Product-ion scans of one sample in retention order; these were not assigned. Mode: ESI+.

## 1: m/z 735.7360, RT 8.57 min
```
735.7362 | 100.0
88.1106 | 20.5
648.6310 | 8.0
630.6205 | 6.9
727.5646 | 5.9
351.2288 | 3.4
370.3587 | 2.8
700.6125 | 2.6
630.6465 | 2.1
264.2667 | 1.4
```

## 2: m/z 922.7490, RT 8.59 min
```
644.5983 | 100.0
922.7561 | 84.6
```

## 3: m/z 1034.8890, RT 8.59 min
```
644.5995 | 100.0
1017.8204 | 33.9
413.2641 | 16.2
```

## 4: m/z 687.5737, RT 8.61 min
```
687.5777 | 100.0
369.3530 | 76.7
319.2281 | 18.9
392.2891 | 18.4
391.2823 | 17.1
149.0226 | 7.2
279.1577 | 7.0
280.1629 | 6.6
301.2157 | 3.9
```

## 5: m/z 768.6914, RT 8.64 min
```
768.6881 | 100.0
282.2791 | 26.7
389.3068 | 25.1
627.5347 | 12.9
88.1117 | 12.9
579.5295 | 6.6
750.5339 | 3.6
733.6381 | 3.0
369.3513 | 2.4
184.0710 | 2.3
```

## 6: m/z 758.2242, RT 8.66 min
```
758.2267 | 100.0
184.0720 | 15.3
281.0524 | 11.4
503.1092 | 9.9
429.0898 | 6.3
341.0192 | 4.9
355.0714 | 3.7
415.0389 | 3.7
221.0835 | 2.3
147.0653 | 1.1
```

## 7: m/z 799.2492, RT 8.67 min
```
799.2551 | 100.0
391.2812 | 27.4
392.2897 | 23.8
149.0233 | 7.0
59.0620 | 5.9
184.0748 | 5.6
737.4372 | 5.0
279.1561 | 3.8
659.6184 | 3.4
739.1395 | 3.0
```

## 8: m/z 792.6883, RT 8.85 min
```
792.6858 | 100.0
88.1121 | 15.4
651.5435 | 1.7
607.5650 | 1.7
369.3539 | 1.6
184.0754 | 1.1
775.6197 | 1.0
775.6801 | 1.0
790.1147 | 0.8
757.6049 | 0.8
```

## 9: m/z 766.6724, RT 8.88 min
```
766.6730 | 100.0
88.1118 | 12.0
581.5400 | 5.8
725.5473 | 2.9
749.5125 | 1.7
625.5270 | 1.6
387.2895 | 1.3
619.5033 | 1.3
648.5688 | 1.2
282.2784 | 1.0
```

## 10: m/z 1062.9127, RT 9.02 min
```
672.6273 | 100.0
1045.8462 | 89.0
1062.9016 | 78.0
638.5578 | 22.7
310.3088 | 17.8
413.2667 | 10.8
637.5580 | 10.7
311.3130 | 7.9
666.5940 | 6.3
282.2778 | 4.6
```

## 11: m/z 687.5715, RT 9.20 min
```
687.5726 | 100.0
392.2900 | 13.0
383.3326 | 11.1
391.2857 | 9.3
279.1601 | 4.5
149.0230 | 4.3
280.1636 | 3.1
319.2261 | 2.4
150.0255 | 1.1
205.0849 | 1.1
```

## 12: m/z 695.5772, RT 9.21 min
```
695.5774 | 100.0
580.5411 | 79.1
369.3531 | 42.3
327.2346 | 4.7
```

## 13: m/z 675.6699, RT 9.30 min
```
640.6294 | 100.0
360.3516 | 35.1
642.2859 | 21.6
642.4785 | 20.3
642.6693 | 16.2
642.8861 | 13.6
642.0909 | 9.7
675.6677 | 9.1
658.6420 | 7.8
641.6913 | 7.4
```

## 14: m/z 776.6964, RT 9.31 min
```
640.6335 | 100.0
675.6670 | 30.9
88.1112 | 11.2
759.7321 | 9.1
360.3517 | 7.3
119.0269 | 7.2
680.6313 | 6.8
716.5822 | 4.7
758.5602 | 4.6
658.6263 | 4.5
```

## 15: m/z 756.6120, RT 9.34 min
```
756.6075 | 100.0
696.5842 | 26.9
337.2422 | 12.4
397.2911 | 1.5
```

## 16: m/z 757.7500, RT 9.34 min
```
757.7485 | 100.0
697.5926 | 63.7
337.2405 | 20.3
100.1114 | 15.7
338.2400 | 15.0
367.2449 | 7.4
637.5424 | 6.2
696.5862 | 5.9
370.3542 | 4.8
698.5944 | 4.7
```

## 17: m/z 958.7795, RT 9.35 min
```
680.6231 | 100.0
958.7799 | 46.5
301.1409 | 27.5
```

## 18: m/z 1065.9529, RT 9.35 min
```
391.2835 | 100.0
640.6323 | 62.7
1065.9457 | 59.3
675.6684 | 31.1
1048.8701 | 21.4
641.5906 | 9.8
149.0211 | 6.9
310.3162 | 6.3
408.3147 | 5.8
360.3564 | 4.5
```

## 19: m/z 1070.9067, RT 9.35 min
```
1070.9021 | 100.0
680.6241 | 66.0
413.2664 | 57.0
```

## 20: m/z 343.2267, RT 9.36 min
```
302.1449 | 100.0
301.1416 | 17.2
343.2292 | 13.0
```

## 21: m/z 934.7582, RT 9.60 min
```
934.7580 | 100.0
623.5051 | 39.4
917.7350 | 12.5
621.4900 | 4.7
613.4839 | 4.6
647.5051 | 3.3
625.5187 | 2.8
615.5017 | 2.6
337.2728 | 2.5
899.7391 | 1.7
```

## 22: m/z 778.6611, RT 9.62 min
```
778.6606 | 100.0
743.6251 | 96.8
473.3300 | 23.4
761.6383 | 19.0
221.0483 | 15.4
725.6171 | 9.1
491.3438 | 6.0
461.2926 | 5.0
237.0437 | 4.3
617.1927 | 4.1
```

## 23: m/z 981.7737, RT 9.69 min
```
981.7760 | 100.0
921.7029 | 4.1
923.7043 | 3.3
429.0871 | 3.0
355.0710 | 2.4
281.0492 | 2.3
503.1116 | 2.0
430.0877 | 1.9
59.0612 | 1.9
504.1104 | 1.6
```

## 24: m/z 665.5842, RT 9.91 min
```
369.3543 | 100.0
665.5839 | 85.4
648.5599 | 23.4
630.5410 | 22.9
609.3925 | 17.6
648.6503 | 16.6
367.3384 | 13.7
279.2351 | 12.9
297.2364 | 10.5
385.3547 | 8.2
```

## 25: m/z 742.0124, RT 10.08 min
```
742.0131 | 100.0
577.8541 | 22.6
659.9378 | 11.8
```

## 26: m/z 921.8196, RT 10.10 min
```
576.5082 | 100.0
904.7521 | 91.0
575.5049 | 74.5
602.5244 | 69.3
600.5087 | 67.9
624.5092 | 53.4
601.5218 | 40.9
599.5057 | 40.8
622.4940 | 37.0
648.5093 | 34.2
```

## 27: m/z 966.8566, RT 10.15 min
```
966.8469 | 100.0
88.1127 | 12.2
429.3765 | 2.5
430.3831 | 2.3
601.5208 | 1.9
489.4409 | 1.7
488.4374 | 1.6
373.2084 | 1.5
430.3660 | 1.2
949.7744 | 1.1
```

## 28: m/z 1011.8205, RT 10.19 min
```
1011.8210 | 100.0
951.7446 | 31.1
953.7523 | 23.9
929.7545 | 16.1
430.3761 | 9.3
429.3740 | 9.1
926.7307 | 9.0
445.3655 | 3.3
446.3692 | 2.9
59.0626 | 2.3
```

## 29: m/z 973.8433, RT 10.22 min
```
628.5405 | 100.0
652.5421 | 97.3
956.7851 | 95.9
627.5364 | 57.5
651.5358 | 53.6
626.5243 | 41.5
674.5260 | 33.3
650.5269 | 28.7
625.5214 | 26.7
654.5562 | 20.6
```

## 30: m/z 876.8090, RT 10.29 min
```
578.5162 | 100.0
577.5104 | 93.6
859.7587 | 93.4
602.5156 | 76.0
579.5188 | 75.2
603.5189 | 62.5
601.5110 | 54.9
576.5022 | 48.1
575.5032 | 22.3
600.5073 | 18.1
```

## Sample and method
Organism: Mus musculus
Time: 24 weeks of age
Material: plasma
Strain: C57BL/6
Treatment: high-fat diet plus streptozotocin
Dataset: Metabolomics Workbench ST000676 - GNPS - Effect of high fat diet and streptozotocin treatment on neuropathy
